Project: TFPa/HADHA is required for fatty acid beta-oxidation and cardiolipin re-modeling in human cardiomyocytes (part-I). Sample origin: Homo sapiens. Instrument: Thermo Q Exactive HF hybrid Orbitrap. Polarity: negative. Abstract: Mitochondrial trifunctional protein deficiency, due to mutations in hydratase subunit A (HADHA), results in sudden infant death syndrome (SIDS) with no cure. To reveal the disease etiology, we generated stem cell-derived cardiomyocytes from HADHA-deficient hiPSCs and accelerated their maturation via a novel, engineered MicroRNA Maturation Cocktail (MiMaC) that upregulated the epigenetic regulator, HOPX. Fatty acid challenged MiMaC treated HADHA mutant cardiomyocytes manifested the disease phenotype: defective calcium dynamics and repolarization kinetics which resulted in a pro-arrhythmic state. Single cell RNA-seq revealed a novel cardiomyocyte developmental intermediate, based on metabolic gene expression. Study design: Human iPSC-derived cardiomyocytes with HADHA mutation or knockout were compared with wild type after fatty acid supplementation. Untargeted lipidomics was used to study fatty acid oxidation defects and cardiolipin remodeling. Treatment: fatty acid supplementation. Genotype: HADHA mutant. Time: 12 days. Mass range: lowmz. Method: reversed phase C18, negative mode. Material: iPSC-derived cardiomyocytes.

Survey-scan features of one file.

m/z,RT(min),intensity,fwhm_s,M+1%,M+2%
211.2295,4.16,2.0e5,4,-,-
136.8905,4.17,5.6e5,4,-,-
135.8936,4.17,2.5e5,4,-,-
345.1376,4.17,1.6e5,3,-,-
465.3253,4.17,1.6e5,4,-,-
132.8990,4.17,1.4e5,3,-,-
255.0726,4.17,1.4e5,6,-,-
367.2440,4.18,1.0e6,3,28,38
501.3801,4.18,5.2e5,3,32,-
139.0059,4.18,4.6e5,15,-,-
836.5455,4.18,3.8e5,2,42,-
164.0456,4.18,2.6e5,19,-,-
302.0886,4.18,2.5e5,34,-,-
867.5406,4.18,1.6e5,5,-,-
115.9195,4.19,7.4e5,22,-,-
394.2630,4.19,5.7e5,3,22,-
766.5037,4.19,4.8e5,4,41,-
199.1698,4.19,2.4e5,3,-,-
112.9844,4.19,2.1e5,17,-,-
212.1266,4.19,2.1e5,3,-,-
133.0131,4.19,2.0e5,6,-,-
159.0665,4.19,2.0e5,23,-,-
127.0001,4.19,7.9e5,33,-,-
146.9649,4.19,3.7e5,2,-,-
787.5337,4.19,3.0e5,8,-,-
445.3690,4.20,9.5e5,3,43,10
871.5351,4.20,8.9e5,3,49,15
118.0398,4.20,4.4e5,14,-,-
843.5403,4.20,4.0e5,4,59,10
230.0488,4.21,2.8e5,56,-,-
198.0587,4.21,1.6e5,19,-,-
212.0521,4.21,1.6e5,5,-,-
208.3531,4.21,1.5e5,14,-,-
771.5195,4.23,7.5e5,4,67,-
1179.7382,4.23,1.4e6,4,79,27
873.4607,4.23,8.9e5,3,53,-
855.5383,4.23,3.7e5,4,45,-
193.3836,4.23,3.4e5,3,-,-
785.5178,4.23,2.8e5,9,-,-
841.5224,4.23,1.8e5,3,-,-
193.3892,4.23,1.7e5,2,-,-
193.6347,4.23,1.4e5,3,-,-
735.5671,4.24,2.1e5,3,48,-
786.5299,4.26,6.9e5,9,-,-
792.5193,4.26,2.0e5,5,50,-
212.0523,4.26,1.6e5,4,-,-
202.9868,4.26,1.5e5,18,-,-
473.3848,4.26,1.3e6,3,32,7
833.5202,4.26,8.4e5,3,-,-
212.1325,4.26,7.6e5,5,-,-
459.3692,4.26,7.4e5,3,30,-
212.0148,4.26,4.1e5,2,-,-
806.5531,4.26,2.0e5,3,49,-
537.3804,4.26,2.0e5,3,-,-
523.3641,4.26,1.9e5,3,-,-
115.0752,4.26,1.4e5,5,-,-
834.5273,4.27,7.3e5,3,-,-
935.5671,4.27,3.2e5,3,57,-
873.5663,4.27,3.1e5,3,53,-
287.9944,4.27,2.9e5,54,-,-
393.2955,4.27,1.9e5,7,-,-
850.5700,4.27,1.6e5,5,-,-
880.5335,4.27,1.5e5,2,-,-
146.9649,4.27,1.4e5,5,-,-
417.3376,4.28,2.8e5,3,38,-
488.4110,4.28,2.8e5,3,-,-
788.5016,4.28,2.3e5,2,44,-
895.5723,4.28,2.0e5,2,-,-
137.0345,4.28,1.4e5,3,-,-
215.8998,4.30,1.4e5,4,-,-
492.3622,4.31,1.4e6,31,-,-
450.3152,4.31,6.7e5,34,-,-
136.8905,4.31,3.6e5,5,-,-
849.5675,4.31,2.6e5,5,-,-
114.9350,4.31,2.0e5,2,-,-
411.3480,4.31,1.4e5,2,-,-
873.4604,4.31,1.4e5,2,-,-
749.5180,4.31,3.3e5,5,-,-
967.5547,4.31,2.9e5,4,55,-
941.5384,4.31,1.5e5,3,-,-
784.5145,4.32,6.7e5,15,-,-
758.4985,4.32,5.6e5,4,-,-
451.3107,4.32,1.5e5,6,-,-
909.5513,4.33,1.3e6,3,54,-
747.5670,4.33,9.1e5,3,50,9
695.4666,4.33,4.3e5,6,51,9
733.5512,4.33,2.4e5,3,50,-
282.2520,4.33,1.4e5,7,-,-
344.1354,4.34,7.2e5,34,-,-
645.4507,4.34,1.6e5,6,61,-
212.9268,4.34,2.4e5,5,-,-
779.5933,4.34,1.9e5,3,25,-
304.2444,4.34,1.6e5,5,-,-
465.3260,4.34,1.4e5,6,-,-
211.2269,4.35,2.3e5,4,-,-
101.2859,4.36,1.9e5,4,-,-
208.3521,4.36,1.4e5,6,-,-
507.3702,4.37,8.6e5,5,33,-
734.4989,4.37,8.5e5,4,45,15
212.0200,4.37,7.7e5,6,7,-
521.3848,4.37,6.5e5,4,37,-
443.3530,4.37,1.5e5,3,-,-
141.0000,4.37,4.8e5,8,7,-
856.5137,4.37,1.6e5,3,54,-
721.4826,4.37,1.5e5,4,63,-
208.8837,4.38,2.6e5,3,-,-
917.5394,4.38,2.5e5,3,62,-
461.3639,4.38,2.0e5,5,-,-
723.4971,4.38,1.4e5,2,36,-
209.1347,4.38,1.4e5,2,-,-
824.5487,4.39,8.5e5,5,38,-
493.3599,4.39,3.5e5,19,-,-
935.4608,4.39,3.2e5,3,58,18
710.4777,4.39,2.5e5,2,-,-
391.3583,4.39,2.1e5,3,24,-
155.0703,4.39,1.5e5,4,-,-
671.4667,4.40,1.8e5,3,-,-
967.5548,4.40,3.0e5,6,66,-
311.1688,4.40,1.8e5,6,-,-
985.4767,4.41,1.1e6,5,66,-
279.2328,4.41,1.8e5,11,-,-
212.1299,4.42,8.3e5,10,-,-
886.0304,4.42,3.4e5,2,51,-
721.5043,4.44,1.1e6,3,39,13
777.5775,4.44,9.5e5,4,37,-
221.6385,4.44,8.8e5,4,-,-
221.3946,4.44,8.7e5,4,16,-
221.6455,4.44,4.4e5,4,-,-
883.5356,4.44,2.9e5,4,57,-
987.4805,4.44,2.3e5,5,-,-
325.1842,4.45,3.4e5,5,-,-
703.5528,4.45,2.8e5,4,60,-
304.2465,4.45,2.4e5,11,-,-
211.2273,4.45,2.0e5,4,-,-
212.9269,4.45,1.9e5,5,-,-
114.9351,4.48,2.2e5,10,-,-
736.4933,4.48,2.2e5,4,-,-
671.4666,4.48,1.4e5,4,-,-
864.5771,4.49,1.1e6,5,60,22
359.1534,4.49,2.3e5,8,-,-
212.0543,4.49,1.6e5,6,-,-
850.5608,4.50,3.0e5,7,-,-
672.4159,4.50,1.8e5,7,-,-
471.3845,4.50,1.6e5,2,-,-
171.1381,4.50,1.4e5,4,-,-
801.5493,4.50,1.4e5,4,-,-
814.5622,4.50,1.3e6,4,48,14
141.0001,4.50,5.4e5,20,-,-
316.1040,4.50,3.3e5,17,-,-
825.5670,4.51,1.2e6,3,-,-
847.4444,4.51,8.9e5,4,57,20
493.3594,4.51,3.7e5,7,-,-
832.5125,4.51,3.6e5,5,45,-
134.0348,4.51,2.0e5,8,-,-
186.8797,4.51,1.9e5,3,-,-
121.0395,4.51,1.5e5,6,-,-
223.0278,4.52,7.0e5,3,-,-
165.0400,4.52,6.4e5,3,-,-
445.3689,4.52,4.0e5,4,33,-
450.3151,4.52,3.9e5,8,-,-
240.0586,4.52,2.8e5,3,-,-
241.0563,4.52,2.4e5,3,-,-
383.1746,4.52,1.7e5,7,-,-
303.2329,4.52,1.4e5,8,-,-
451.3100,4.52,1.4e5,3,-,-
313.0785,4.53,1.1e6,3,19,16
1082.6855,4.53,3.7e5,3,-,-
877.2165,4.53,3.3e5,3,57,50
212.1307,4.53,8.2e5,8,-,-
344.1354,4.54,6.7e5,8,26,-
120.0555,4.54,3.7e5,9,-,-
858.5275,4.54,2.5e5,4,51,-
287.9943,4.54,2.1e5,15,-,-
794.5352,4.54,2.1e5,7,-,-
494.3600,4.54,1.6e5,2,-,-
841.5804,4.55,8.1e5,4,32,-
827.5664,4.55,4.6e5,4,-,-
109.0395,4.56,2.9e5,15,-,-
211.2283,4.56,1.8e5,5,-,-
212.9270,4.56,1.7e5,6,-,-
212.0865,4.56,9.5e5,28,-,-
116.0242,4.56,1.7e5,5,-,-
157.0509,4.56,1.6e5,5,-,-
762.5095,4.57,1.2e6,7,-,-
871.5718,4.57,1.1e6,4,49,-
826.5657,4.57,1.0e6,7,-,-
873.5463,4.57,3.6e5,3,56,-
144.0556,4.57,2.9e5,10,-,-
132.0556,4.57,2.6e5,10,-,-
808.5130,4.57,2.5e5,4,55,-
367.2440,4.57,2.2e5,3,-,-
159.0665,4.57,1.8e5,7,-,-
136.8905,4.57,1.7e5,4,-,-
122.0348,4.57,1.4e5,8,-,-
487.4005,4.57,1.4e5,2,-,-
212.1337,4.58,7.3e5,3,-,-
134.8935,4.58,6.4e5,4,-,-
302.0886,4.58,2.4e5,7,-,-
394.2630,4.58,2.0e5,2,-,-
121.0396,4.58,1.6e5,2,-,-
797.5347,4.59,8.2e5,3,47,24
824.5455,4.60,5.0e5,7,-,-
253.2171,4.60,1.4e5,6,-,-
212.0173,4.61,8.3e5,18,-,-
851.5829,4.61,2.9e5,4,-,-
897.5877,4.61,7.3e5,5,58,-
790.5529,4.61,2.8e5,6,-,-
215.8988,4.61,1.5e5,8,-,-
353.3425,4.61,1.4e5,3,-,-
212.0651,4.62,7.9e5,5,-,-
694.4821,4.62,2.9e5,3,-,-
208.3510,4.62,1.4e5,5,-,-
616.4716,4.63,1.7e5,3,-,-
687.5421,4.63,1.4e6,5,40,14
190.3954,4.63,5.7e5,4,-,-
763.5143,4.63,5.4e5,6,28,-
190.4010,4.63,3.1e5,4,-,-
190.6464,4.63,2.5e5,4,-,-
739.4803,4.63,2.0e5,3,55,-
852.5838,4.63,1.9e5,4,-,-
190.6519,4.63,1.8e5,4,-,-
761.1957,4.63,1.6e5,4,-,-
725.4637,4.63,1.6e5,2,-,-
100.9323,4.64,1.3e6,7,-,-
737.5383,4.64,3.4e5,6,35,29
821.5562,4.64,3.2e5,4,-,-
937.5805,4.64,1.7e5,2,-,-
303.2328,4.64,1.4e5,5,-,-
899.5952,4.64,1.4e5,4,-,-
808.5726,4.66,3.2e5,3,-,-
843.5854,4.66,2.5e5,6,54,-
286.1117,4.66,1.6e5,5,-,-
211.2258,4.66,1.4e5,5,-,-
829.5714,4.67,1.8e5,2,-,-
212.9268,4.67,1.7e5,2,-,-
211.2291,4.67,1.6e5,3,-,-
212.0556,4.67,2.7e5,8,-,-
132.0555,4.67,2.4e5,4,-,-
288.0308,4.67,1.6e5,3,-,-
156.0557,4.67,1.4e5,2,-,-
148.0506,4.67,1.4e5,2,-,-
302.0886,4.67,1.4e5,3,-,-
840.5768,4.68,1.1e6,4,51,12
493.3617,4.68,2.3e5,4,-,-
136.8905,4.69,5.4e5,2,-,-
508.3760,4.69,2.0e5,2,-,-
383.1748,4.69,1.8e5,2,-,-
107.0238,4.69,1.6e5,2,-,-
672.4165,4.69,1.6e5,2,-,-
157.0509,4.69,1.5e5,3,-,-
389.2909,4.69,1.4e5,4,-,-
133.0130,4.70,4.6e5,3,-,-
220.0198,4.70,2.2e5,2,-,-
465.3265,4.70,1.9e5,2,-,-
341.1276,4.70,1.5e5,3,-,-
799.5505,4.71,1.3e6,2,-,-
800.5480,4.71,1.3e6,6,-,-
433.3355,4.71,7.5e5,3,20,-
753.5354,4.71,2.7e5,4,-,-
481.3307,4.71,2.5e5,6,-,-
395.2660,4.71,2.2e5,2,-,-
159.9779,4.71,2.2e5,6,-,-
869.5561,4.71,1.4e6,2,46,-
824.5441,4.71,1.3e6,4,55,-
820.5493,4.71,1.3e6,4,-,-
221.8915,4.71,1.1e6,2,-,-
339.1998,4.71,9.1e5,5,-,-
203.3932,4.71,9.1e5,4,-,-
209.1426,4.71,8.9e5,3,-,-
209.3872,4.71,7.9e5,4,-,-
370.2439,4.71,7.7e5,2,-,-
734.4987,4.71,7.2e5,3,-,-
748.5207,4.71,7.2e5,2,-,-
221.8983,4.71,6.4e5,2,-,-
222.1426,4.71,6.0e5,2,-,-
849.5490,4.71,5.1e5,2,-,-
735.5192,4.71,4.9e5,3,-,-
304.2420,4.71,4.2e5,4,-,-
758.4989,4.71,4.2e5,5,-,-
209.3933,4.71,4.0e5,5,-,-
808.5132,4.71,4.0e5,5,-,-
196.6327,4.71,3.7e5,2,-,-
202.6328,4.71,3.7e5,3,-,-
222.1492,4.71,3.3e5,2,-,-
791.5264,4.71,2.0e5,5,-,-
196.6376,4.71,2.0e5,3,-,-
190.1290,4.71,1.7e5,3,-,-
785.5172,4.72,2.3e5,2,-,-
213.9633,4.72,1.5e5,4,-,-
146.0448,4.73,9.9e5,4,-,-
812.1324,4.73,7.2e5,4,48,-
230.0487,4.73,5.9e5,4,-,-
690.5066,4.73,2.3e5,3,-,-
758.5355,4.74,1.5e6,3,60,-
789.5302,4.74,1.4e6,2,-,-
768.5555,4.74,5.9e5,3,-,-
812.9822,4.74,5.4e5,4,-,-
117.9275,4.74,2.4e5,5,-,-
101.5098,4.74,1.5e6,3,-,-
752.5325,4.74,1.2e6,4,-,-
244.0645,4.74,9.3e5,5,-,-
723.4992,4.74,9.3e5,3,-,-
714.5538,4.74,9.0e5,2,-,-
858.5277,4.74,8.9e5,2,-,-
834.5851,4.74,8.6e5,3,24,-
697.4814,4.74,7.4e5,2,46,-
184.0427,4.74,7.2e5,4,-,-
724.5026,4.74,7.2e5,2,-,-
875.5660,4.74,6.7e5,4,-,-
773.5814,4.74,6.5e5,4,-,-
767.5517,4.74,5.9e5,4,-,-
671.4666,4.74,5.5e5,4,-,-
695.4661,4.74,4.7e5,3,-,-
749.5157,4.74,4.6e5,3,-,-
782.5357,4.74,3.5e5,3,-,-
128.0341,4.74,2.1e5,5,-,-
670.4821,4.74,2.1e5,3,-,-
158.9381,4.75,1.3e6,5,-,-
101.6213,4.75,8.2e5,2,-,-
876.5732,4.75,6.0e5,4,-,-
101.9325,4.75,5.7e5,6,-,-
228.3958,4.75,4.6e5,2,-,-
702.5457,4.75,4.4e5,2,-,-
784.5152,4.75,4.1e5,4,-,-
171.0054,4.75,4.1e5,4,-,-
265.1479,4.75,2.5e5,6,-,-
228.4019,4.75,2.2e5,4,-,-
101.7329,4.75,2.2e5,2,-,-
297.1528,4.76,2.6e5,5,-,-
159.9746,4.77,7.8e5,6,-,-
293.1760,4.77,7.5e5,5,-,-
850.5596,4.77,7.5e5,6,42,-
132.0290,4.77,6.2e5,5,-,-
764.5166,4.77,5.0e5,4,-,-
156.9800,4.77,4.5e5,2,-,-
767.5219,4.77,3.7e5,2,73,-
672.4167,4.77,2.1e5,2,-,-
115.9195,4.78,1.1e6,6,-,-
269.0883,4.78,4.0e5,6,-,-
227.2014,4.78,3.7e5,10,-,-
419.3200,4.78,3.6e5,5,-,-
298.1299,4.78,2.8e5,8,-,-
164.0456,4.78,2.8e5,1,-,-
508.3501,4.78,2.4e5,2,-,-
102.9307,4.78,2.2e5,3,-,-
675.4924,4.78,2.2e5,3,-,-
174.0399,4.78,2.1e5,3,-,-
122.0347,4.78,2.0e5,2,-,-
473.2824,4.78,1.9e5,3,-,-
160.9729,4.78,1.7e5,2,-,-
358.1512,4.78,1.3e6,5,20,-
136.8905,4.78,7.2e5,2,-,-
132.0191,4.78,4.3e5,5,-,-
212.0933,4.78,2.6e5,7,-,-
434.3383,4.78,1.8e5,3,-,-
286.1117,4.78,1.7e5,3,-,-
352.2129,4.78,1.6e5,2,-,-
449.3125,4.79,1.0e6,3,25,-
344.1355,4.79,5.1e5,3,-,-
316.1040,4.79,4.5e5,4,-,-
852.5778,4.79,3.9e5,8,57,-
109.0395,4.79,3.1e5,3,-,-
118.0398,4.79,3.0e5,4,-,-
577.4152,4.79,2.7e5,3,-,-
132.0555,4.79,2.3e5,4,-,-
288.0307,4.79,2.1e5,3,-,-
197.6404,4.79,1.9e5,9,-,-
107.0238,4.79,1.8e5,3,-,-
383.1747,4.79,1.7e5,5,-,-
465.3247,4.79,1.7e5,2,-,-
121.0395,4.79,1.7e5,3,-,-
302.0888,4.79,1.7e5,3,-,-
341.1277,4.79,1.5e5,2,-,-
258.2519,4.79,1.5e5,2,-,-
294.1797,4.79,1.4e5,3,-,-
212.0848,4.80,8.2e5,8,-,-
120.0555,4.80,3.7e5,3,-,-
144.0556,4.80,1.9e5,6,-,-
157.0509,4.80,1.4e5,2,-,-
212.1295,4.81,8.3e5,10,-,-
141.0000,4.81,5.8e5,35,-,-
221.8916,4.82,3.9e5,4,-,-
554.4788,4.82,2.7e5,4,51,-
221.8984,4.82,1.9e5,3,-,-
222.1426,4.82,1.9e5,4,-,-
816.5334,4.82,1.9e5,3,-,-
716.5252,4.82,1.8e5,3,-,-
212.0859,4.83,9.4e5,13,-,-
212.0590,4.83,4.6e5,4,-,-
722.5048,4.83,2.9e5,4,-,-
763.5982,4.85,1.4e6,4,47,15
568.4949,4.85,9.5e5,4,34,-
766.5377,4.85,4.5e5,3,60,-
210.1441,4.85,4.2e5,4,-,-
210.1506,4.85,2.4e5,4,-,-
210.3951,4.85,1.8e5,4,-,-
544.4505,4.85,1.6e5,3,-,-
749.5823,4.85,2.1e5,4,62,-
701.5134,4.86,5.4e5,4,39,-
723.4979,4.86,5.0e5,7,43,-
